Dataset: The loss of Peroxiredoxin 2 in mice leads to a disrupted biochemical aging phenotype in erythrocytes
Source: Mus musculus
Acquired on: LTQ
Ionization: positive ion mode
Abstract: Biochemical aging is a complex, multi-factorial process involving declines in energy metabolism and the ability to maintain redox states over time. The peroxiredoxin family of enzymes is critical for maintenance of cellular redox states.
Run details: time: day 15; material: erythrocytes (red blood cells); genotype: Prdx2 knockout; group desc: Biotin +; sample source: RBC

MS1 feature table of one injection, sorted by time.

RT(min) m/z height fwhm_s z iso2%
3.97 511.3 3.0e4 2 1 -
3.97 221.1 2.1e4 11 - -
3.97 518.1 1.4e4 3 - -
3.97 425.4 9.8e3 7 - -
3.98 471.1 5.1e4 2 1 15
3.98 154.2 1.4e4 14 - -
3.98 509.9 1.1e4 2 - -
3.98 420.2 9.9e3 11 - -
3.98 519.0 1.9e4 2 - -
3.98 366.2 1.7e4 2 - -
3.98 238.1 1.4e4 7 - -
3.98 335.1 1.3e4 12 - -
3.98 371.2 1.1e4 4 - -
3.99 247.1 1.6e4 7 - -
3.99 308.1 1.3e4 3 - -
4.00 520.2 1.4e4 4 - -
4.00 352.0 1.0e4 5 - -
4.01 329.9 2.5e4 18 - -
4.01 334.1 1.2e4 2 - -
4.01 410.6 3.4e4 3 - -
4.01 331.1 2.6e4 6 - -
4.01 561.8 1.2e4 2 - -
4.02 811.0 3.7e4 13 - -
4.02 540.4 2.6e4 2 1 -
4.02 533.4 2.1e4 3 1 -
4.02 524.6 1.2e4 3 - -
4.02 322.4 1.2e4 3 - -
4.03 340.3 1.5e4 3 - -
4.04 408.6 1.6e4 7 - -
4.04 332.3 1.3e4 5 - -
4.05 423.2 1.1e4 2 - -
4.05 555.3 2.8e4 2 - -
4.06 810.5 2.1e4 3 - -
4.07 321.3 1.4e4 3 - -
4.08 411.3 7.4e4 8 1 -
4.08 254.1 3.4e4 2 - -
4.08 409.8 2.9e4 3 - -
4.08 398.2 1.1e4 3 - -
4.08 147.2 4.3e4 90 - -
4.08 268.1 2.1e4 2 - -
